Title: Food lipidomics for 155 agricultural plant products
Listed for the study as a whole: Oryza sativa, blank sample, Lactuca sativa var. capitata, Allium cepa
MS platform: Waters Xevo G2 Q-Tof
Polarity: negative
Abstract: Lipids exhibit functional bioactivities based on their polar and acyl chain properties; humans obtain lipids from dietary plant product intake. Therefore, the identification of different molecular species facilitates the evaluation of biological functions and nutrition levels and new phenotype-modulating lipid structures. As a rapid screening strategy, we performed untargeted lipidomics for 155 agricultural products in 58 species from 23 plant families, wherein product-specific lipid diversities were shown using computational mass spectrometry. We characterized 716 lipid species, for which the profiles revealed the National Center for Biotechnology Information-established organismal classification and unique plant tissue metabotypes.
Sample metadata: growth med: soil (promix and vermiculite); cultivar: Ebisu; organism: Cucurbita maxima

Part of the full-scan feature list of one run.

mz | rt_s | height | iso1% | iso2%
197.812 | 711 | 6.4e2 | - | -
673.486 | 711 | 3.1e2 | - | -
320.719 | 712 | 4.2e2 | - | -
254.874 | 712 | 4.2e2 | - | -
754.440 | 712 | 2.0e2 | - | -
199.799 | 712 | 4.6e2 | - | -
219.847 | 712 | 3.8e2 | - | -
324.705 | 712 | 2.0e2 | - | -
485.300 | 713 | 3.1e2 | - | -
755.440 | 713 | 3.0e2 | 71 | -
162.843 | 713 | 2.7e2 | - | -
221.840 | 713 | 2.3e2 | - | -
938.557 | 713 | 2.5e2 | - | -
673.479 | 713 | 2.0e2 | - | -
697.477 | 714 | 4.5e2 | - | -
732.456 | 714 | 2.3e2 | - | -
320.714 | 714 | 5.4e2 | - | -
693.447 | 714 | 8.2e2 | - | -
322.716 | 714 | 3.3e2 | - | -
938.525 | 715 | 2.5e2 | - | -
106.040 | 715 | 2.5e2 | - | -
695.467 | 716 | 7.8e2 | - | -
318.715 | 716 | 2.5e2 | - | -
952.495 | 716 | 2.3e2 | - | -
146.964 | 716 | 2.1e2 | - | -
691.435 | 717 | 6.5e2 | - | -
195.809 | 717 | 3.5e2 | - | -
322.713 | 717 | 3.8e2 | - | -
729.417 | 717 | 3.1e2 | - | -
127.050 | 717 | 2.5e2 | - | -
673.476 | 717 | 2.1e2 | - | -
100.931 | 718 | 6.3e2 | - | -
130.038 | 718 | 3.0e2 | - | -
320.715 | 718 | 4.2e2 | - | -
128.034 | 718 | 2.4e2 | - | -
952.508 | 718 | 4.5e2 | - | -
112.997 | 718 | 2.5e2 | - | -
694.458 | 718 | 3.4e2 | - | -
695.457 | 719 | 4.9e2 | - | -
324.709 | 719 | 2.4e2 | - | -
951.513 | 719 | 2.2e2 | - | -
142.880 | 719 | 3.9e2 | - | -
324.716 | 719 | 3.4e2 | - | -
739.440 | 719 | 4.3e2 | - | -
146.960 | 719 | 2.0e2 | - | -
322.719 | 719 | 5.2e2 | - | -
320.711 | 719 | 4.5e2 | - | -
144.883 | 719 | 3.4e2 | - | -
124.054 | 719 | 2.5e2 | - | -
123.054 | 720 | 2.8e2 | - | -
670.452 | 720 | 7.7e2 | - | -
695.473 | 720 | 3.8e2 | - | -
139.008 | 720 | 2.4e2 | - | -
485.274 | 720 | 2.9e2 | - | -
673.486 | 720 | 2.8e2 | - | -
692.450 | 721 | 2.8e2 | - | -
754.430 | 721 | 2.2e2 | - | -
162.840 | 722 | 4.1e2 | - | -
670.460 | 722 | 5.5e2 | - | -
937.528 | 722 | 4.9e2 | - | -
195.809 | 722 | 6.7e2 | - | -
695.480 | 722 | 3.2e2 | - | -
868.606 | 723 | 2.3e2 | - | -
158.975 | 723 | 6.2e2 | - | -
673.478 | 723 | 3.5e2 | - | -
324.710 | 723 | 2.3e2 | - | -
100.931 | 724 | 6.3e2 | - | -
160.845 | 724 | 4.0e2 | - | -
670.451 | 724 | 6.3e2 | - | -
142.881 | 724 | 3.6e2 | - | -
144.882 | 725 | 3.9e2 | - | -
951.514 | 725 | 2.9e2 | - | -
767.431 | 725 | 2.4e2 | - | -
324.718 | 725 | 2.2e2 | - | -
693.443 | 726 | 7.8e2 | - | -
158.978 | 726 | 5.7e2 | - | -
187.942 | 726 | 2.5e2 | - | -
138.018 | 726 | 4.3e2 | - | -
691.431 | 726 | 7.5e2 | - | -
937.527 | 726 | 3.8e2 | - | -
137.037 | 726 | 3.1e2 | - | -
695.466 | 727 | 7.1e2 | - | -
320.715 | 727 | 7.1e2 | - | -
693.452 | 727 | 6.0e2 | 53 | -
692.437 | 727 | 3.5e2 | - | -
322.720 | 728 | 3.8e2 | - | -
320.723 | 729 | 4.3e2 | - | -
951.500 | 729 | 2.7e2 | - | -
672.479 | 729 | 4.9e2 | - | -
732.458 | 729 | 2.1e2 | - | -
673.485 | 729 | 4.8e2 | - | -
106.037 | 729 | 3.4e2 | - | -
148.055 | 729 | 3.4e2 | - | -
144.878 | 730 | 5.4e2 | - | -
199.803 | 730 | 2.2e2 | - | -
694.440 | 730 | 4.5e2 | - | -
937.524 | 730 | 3.2e2 | - | -
756.443 | 731 | 5.6e2 | - | -
697.486 | 731 | 4.0e2 | - | -
158.981 | 731 | 2.4e2 | - | -
197.807 | 731 | 4.3e2 | - | -
672.464 | 732 | 4.5e2 | - | -
142.877 | 732 | 4.3e2 | - | -
162.840 | 732 | 2.2e2 | - | -
158.976 | 732 | 5.2e2 | - | -
121.038 | 732 | 2.3e2 | - | -
670.455 | 732 | 6.2e2 | - | -
322.717 | 732 | 4.5e2 | - | -
144.882 | 732 | 4.0e2 | - | -
485.286 | 732 | 2.7e2 | - | -
134.036 | 733 | 3.4e2 | - | -
123.054 | 733 | 2.9e2 | - | -
136.050 | 733 | 2.4e2 | - | -
320.715 | 734 | 4.0e2 | - | -
201.952 | 734 | 3.0e2 | - | -
127.050 | 734 | 3.2e2 | - | -
696.463 | 734 | 2.4e2 | - | -
110.041 | 734 | 2.6e2 | - | -
197.810 | 734 | 3.3e2 | - | -
144.877 | 735 | 6.0e2 | - | -
110.032 | 735 | 2.2e2 | - | -
174.955 | 735 | 2.4e2 | - | -
694.444 | 735 | 2.0e2 | - | -
148.046 | 736 | 2.9e2 | - | -
324.711 | 736 | 2.7e2 | - | -
124.049 | 736 | 2.3e2 | - | -
695.466 | 736 | 5.8e2 | - | -
197.808 | 736 | 4.2e2 | - | -
692.434 | 736 | 2.8e2 | - | -
693.442 | 736 | 5.9e2 | - | -
134.036 | 736 | 2.8e2 | - | -
698.476 | 736 | 2.7e2 | - | -
673.479 | 736 | 3.3e2 | - | -
182.835 | 737 | 3.6e2 | - | -
732.440 | 737 | 2.2e2 | - | -
187.940 | 737 | 3.1e2 | - | -
197.807 | 737 | 4.3e2 | - | -
789.406 | 737 | 2.4e2 | - | -
937.532 | 738 | 2.6e2 | - | -
144.882 | 738 | 5.4e2 | - | -
195.813 | 738 | 5.0e2 | - | -
100.934 | 738 | 3.7e2 | - | -
199.806 | 739 | 3.0e2 | - | -
123.052 | 739 | 2.5e2 | - | -
322.712 | 739 | 4.5e2 | - | -
106.044 | 739 | 2.3e2 | - | -
695.453 | 740 | 2.8e2 | - | -
123.055 | 740 | 7.6e2 | - | -
697.486 | 740 | 7.4e2 | - | -
158.976 | 740 | 4.1e2 | - | -
134.032 | 740 | 2.0e2 | - | -
694.456 | 741 | 3.8e2 | - | -
696.466 | 741 | 3.1e2 | - | -
124.050 | 741 | 5.7e2 | - | -
142.881 | 741 | 4.6e2 | - | -
136.049 | 741 | 4.1e2 | - | -
197.805 | 741 | 4.1e2 | - | -
754.424 | 741 | 2.8e2 | - | -
673.471 | 741 | 2.1e2 | - | -
148.049 | 742 | 3.1e2 | - | -
322.712 | 742 | 5.4e2 | - | -
221.839 | 742 | 2.0e2 | - | -
672.467 | 742 | 4.2e2 | - | -
219.845 | 742 | 2.7e2 | - | -
695.456 | 743 | 5.2e2 | - | -
697.471 | 743 | 3.0e2 | - | -
727.403 | 743 | 2.7e2 | - | -
937.545 | 743 | 2.1e2 | - | -
754.441 | 743 | 2.1e2 | - | -
144.880 | 744 | 4.3e2 | - | -
692.443 | 744 | 3.4e2 | - | -
696.455 | 744 | 2.2e2 | - | -
756.455 | 744 | 2.0e2 | - | -
110.041 | 745 | 2.1e2 | - | -
195.804 | 745 | 3.9e2 | - | -
693.439 | 745 | 5.6e2 | - | -
187.940 | 745 | 3.7e2 | - | -
150.066 | 745 | 2.8e2 | - | -
695.476 | 746 | 4.6e2 | - | -
324.718 | 746 | 2.9e2 | - | -
157.937 | 746 | 2.4e2 | - | -
692.433 | 746 | 2.2e2 | - | -
182.838 | 747 | 2.4e2 | - | -
142.878 | 747 | 6.0e2 | - | -
169.873 | 747 | 3.5e2 | - | -
195.812 | 747 | 2.8e2 | - | -
197.809 | 747 | 2.6e2 | - | -
158.973 | 747 | 6.2e2 | - | -
938.549 | 747 | 3.2e2 | - | -
672.477 | 747 | 6.1e2 | - | -
732.439 | 747 | 2.0e2 | - | -
129.935 | 748 | 2.1e2 | - | -
670.454 | 748 | 7.3e2 | - | -
124.046 | 748 | 3.5e2 | - | -
691.433 | 749 | 6.5e2 | - | -
144.880 | 749 | 6.1e2 | - | -
124.050 | 749 | 4.5e2 | - | -
695.464 | 749 | 7.1e2 | - | -
697.474 | 749 | 3.6e2 | - | -
195.815 | 749 | 3.5e2 | - | -
322.714 | 749 | 3.3e2 | - | -
197.807 | 749 | 3.3e2 | - | -
158.979 | 749 | 2.6e2 | - | -
113.000 | 750 | 2.1e2 | - | -
937.525 | 750 | 2.9e2 | - | -
693.438 | 750 | 6.7e2 | - | -
673.481 | 750 | 2.7e2 | 58 | -
174.955 | 750 | 2.2e2 | - | -
187.939 | 750 | 3.0e2 | - | -
199.804 | 750 | 2.9e2 | - | -
123.058 | 751 | 2.4e2 | - | -
756.445 | 751 | 2.1e2 | - | -
672.462 | 752 | 4.5e2 | - | -
142.880 | 752 | 4.1e2 | - | -
754.433 | 752 | 2.9e2 | - | -
698.480 | 752 | 3.3e2 | - | -
691.441 | 753 | 7.3e2 | - | -
937.536 | 753 | 2.2e2 | - | -
100.935 | 754 | 3.1e2 | - | -
146.967 | 754 | 2.7e2 | - | -
320.714 | 754 | 3.5e2 | - | -
732.441 | 755 | 7.1e2 | - | -
160.841 | 755 | 2.7e2 | - | -
195.812 | 755 | 3.5e2 | - | -
811.386 | 755 | 2.0e2 | - | -
673.470 | 755 | 3.1e2 | - | -
100.928 | 756 | 5.8e2 | - | -
692.435 | 756 | 4.7e2 | - | -
697.485 | 756 | 3.7e2 | - | -
134.036 | 756 | 2.8e2 | - | -
146.959 | 756 | 2.4e2 | - | -
110.043 | 756 | 2.4e2 | - | -
123.056 | 757 | 2.1e2 | - | -
187.934 | 757 | 4.8e2 | - | -
146.965 | 757 | 3.8e2 | - | -
789.390 | 758 | 2.1e2 | - | -
324.712 | 758 | 2.6e2 | - | -
216.910 | 758 | 2.9e2 | - | -
697.476 | 758 | 6.6e2 | - | -
197.810 | 758 | 2.4e2 | - | -
144.881 | 759 | 3.9e2 | - | -
729.415 | 759 | 2.2e2 | - | -
698.472 | 759 | 2.6e2 | - | -
100.931 | 759 | 4.5e2 | - | -
158.975 | 759 | 3.8e2 | - | -
485.270 | 760 | 3.6e2 | - | -
174.958 | 760 | 3.0e2 | - | -
157.933 | 760 | 2.5e2 | - | -
694.448 | 761 | 5.6e2 | - | -
673.476 | 761 | 4.6e2 | - | -
182.837 | 761 | 2.9e2 | - | -
755.439 | 761 | 2.0e2 | - | -
124.053 | 761 | 2.3e2 | - | -
320.720 | 762 | 6.8e2 | - | -
753.528 | 762 | 2.9e2 | - | -
789.390 | 762 | 3.7e2 | - | -
187.942 | 762 | 3.7e2 | - | -
123.053 | 762 | 2.6e2 | - | -
107.025 | 762 | 2.8e2 | - | -
324.711 | 762 | 2.6e2 | - | -
754.430 | 762 | 2.2e2 | - | -
756.441 | 763 | 2.3e2 | - | -
320.712 | 763 | 6.0e2 | - | -
791.391 | 763 | 2.3e2 | - | -
221.842 | 763 | 2.7e2 | - | -
672.467 | 764 | 6.1e2 | - | -
142.882 | 764 | 4.1e2 | - | -
100.934 | 764 | 3.9e2 | - | -
137.033 | 764 | 2.5e2 | - | -
692.446 | 764 | 5.2e2 | - | -
322.709 | 764 | 3.5e2 | - | -
106.040 | 764 | 3.8e2 | - | -
789.405 | 765 | 3.4e2 | - | -
134.036 | 765 | 2.1e2 | - | -
120.058 | 765 | 2.1e2 | - | -
695.467 | 765 | 7.2e2 | - | -
693.441 | 766 | 8.3e2 | - | -
162.838 | 766 | 4.8e2 | - | -
136.050 | 766 | 2.7e2 | - | -
187.943 | 766 | 2.8e2 | - | -
221.840 | 766 | 3.0e2 | - | -
737.447 | 766 | 2.6e2 | - | -
137.008 | 767 | 2.9e2 | - | -
672.465 | 767 | 5.4e2 | - | -
692.433 | 767 | 4.1e2 | - | -
219.846 | 768 | 4.9e2 | - | -
257.821 | 768 | 2.2e2 | - | -
187.943 | 769 | 5.2e2 | - | -
144.885 | 769 | 3.7e2 | - | -
697.488 | 769 | 4.8e2 | - | -
174.952 | 769 | 4.1e2 | - | -
157.929 | 769 | 2.6e2 | - | -
158.978 | 769 | 2.1e2 | - | -
221.845 | 769 | 2.5e2 | - | -
146.961 | 770 | 3.9e2 | - | -
187.861 | 770 | 3.6e2 | - | -
123.056 | 770 | 3.4e2 | - | -
219.844 | 770 | 4.5e2 | - | -
182.836 | 770 | 2.4e2 | - | -
133.043 | 770 | 2.0e2 | - | -
219.848 | 770 | 3.5e2 | - | -
672.473 | 770 | 7.4e2 | - | -
699.490 | 770 | 3.2e2 | - | -
124.052 | 770 | 3.2e2 | - | -
322.713 | 771 | 4.0e2 | - | -
692.436 | 771 | 4.9e2 | - | -
696.465 | 771 | 3.7e2 | - | -
182.841 | 771 | 2.0e2 | - | -
137.008 | 772 | 2.4e2 | - | -
673.475 | 773 | 3.6e2 | - | -
187.864 | 773 | 3.0e2 | - | -
164.838 | 773 | 2.4e2 | - | -
182.835 | 774 | 3.0e2 | - | -
146.963 | 774 | 2.3e2 | - | -
119.946 | 774 | 2.4e2 | - | -
322.709 | 775 | 3.3e2 | - | -
697.477 | 775 | 4.6e2 | - | -
142.883 | 775 | 4.3e2 | - | -
219.846 | 776 | 5.6e2 | - | -
697.484 | 776 | 3.8e2 | - | -
981.566 | 776 | 2.2e2 | - | -
144.880 | 776 | 3.6e2 | - | -
188.970 | 776 | 3.3e2 | - | -
123.053 | 777 | 2.8e2 | - | -
189.859 | 777 | 2.5e2 | - | -
162.837 | 777 | 6.9e2 | - | -
694.440 | 777 | 3.9e2 | - | -
221.840 | 777 | 2.3e2 | - | -
318.715 | 777 | 2.2e2 | - | -
670.449 | 777 | 5.3e2 | - | -
182.921 | 778 | 2.4e2 | - | -
304.911 | 778 | 7.4e2 | - | -
322.717 | 778 | 6.9e2 | - | -
324.711 | 778 | 3.4e2 | - | -
106.040 | 778 | 2.0e2 | - | -
187.863 | 779 | 3.6e2 | - | -
162.837 | 779 | 4.9e2 | - | -
146.939 | 779 | 3.9e2 | - | -
132.866 | 779 | 3.4e2 | - | -
691.431 | 780 | 6.6e2 | - | -
692.447 | 780 | 2.2e2 | - | -
320.716 | 781 | 4.6e2 | - | -
160.845 | 781 | 4.7e2 | - | -
130.962 | 781 | 2.6e2 | - | -
130.966 | 781 | 3.7e2 | - | -
696.475 | 781 | 2.2e2 | - | -
219.846 | 781 | 3.9e2 | - | -
672.476 | 781 | 3.2e2 | - | -
182.836 | 781 | 2.3e2 | - | -
148.053 | 782 | 2.4e2 | - | -
304.914 | 782 | 4.2e2 | - | -
182.919 | 782 | 3.5e2 | - | -
170.873 | 782 | 2.7e2 | - | -
318.714 | 782 | 2.6e2 | - | -
694.447 | 782 | 2.3e2 | 55 | -
160.841 | 783 | 7.5e2 | - | -
670.454 | 783 | 6.1e2 | - | -
162.837 | 783 | 4.2e2 | - | -
692.434 | 783 | 2.8e2 | - | -
142.882 | 784 | 2.6e2 | - | -
182.839 | 784 | 2.0e2 | - | -
693.450 | 784 | 6.6e2 | - | -
320.721 | 784 | 3.8e2 | - | -
146.963 | 785 | 3.8e2 | - | -
132.866 | 785 | 3.8e2 | - | -
187.856 | 785 | 2.1e2 | - | -
169.880 | 785 | 2.2e2 | - | -
696.464 | 785 | 3.0e2 | - | -
144.882 | 785 | 2.1e2 | - | -
182.922 | 785 | 5.8e2 | - | -
137.011 | 786 | 4.5e2 | - | -
162.837 | 786 | 6.3e2 | - | -
123.053 | 787 | 3.4e2 | - | -
210.893 | 787 | 2.6e2 | - | -
692.449 | 787 | 2.0e2 | - | -
691.434 | 787 | 3.9e2 | - | -
142.879 | 787 | 2.6e2 | - | -
146.964 | 787 | 2.6e2 | - | -
162.841 | 788 | 4.3e2 | - | -
320.712 | 788 | 3.9e2 | - | -
146.958 | 788 | 3.8e2 | - | -
182.840 | 788 | 2.4e2 | - | -
276.741 | 788 | 2.3e2 | - | -
219.846 | 788 | 3.2e2 | - | -
141.861 | 789 | 4.4e2 | - | -
144.879 | 789 | 5.0e2 | - | -
671.454 | 789 | 3.5e2 | - | -
160.843 | 790 | 4.4e2 | - | -
187.862 | 790 | 3.7e2 | - | -
134.865 | 790 | 4.6e2 | - | -
276.739 | 790 | 3.0e2 | - | -
214.880 | 791 | 3.3e2 | - | -
102.947 | 791 | 2.7e2 | - | -
228.980 | 791 | 2.2e2 | - | -
320.717 | 791 | 5.0e2 | - | -
221.841 | 791 | 3.4e2 | - | -
194.901 | 791 | 2.6e2 | - | -
210.892 | 791 | 2.1e2 | - | -
182.836 | 791 | 2.3e2 | - | -
136.862 | 791 | 3.0e2 | - | -
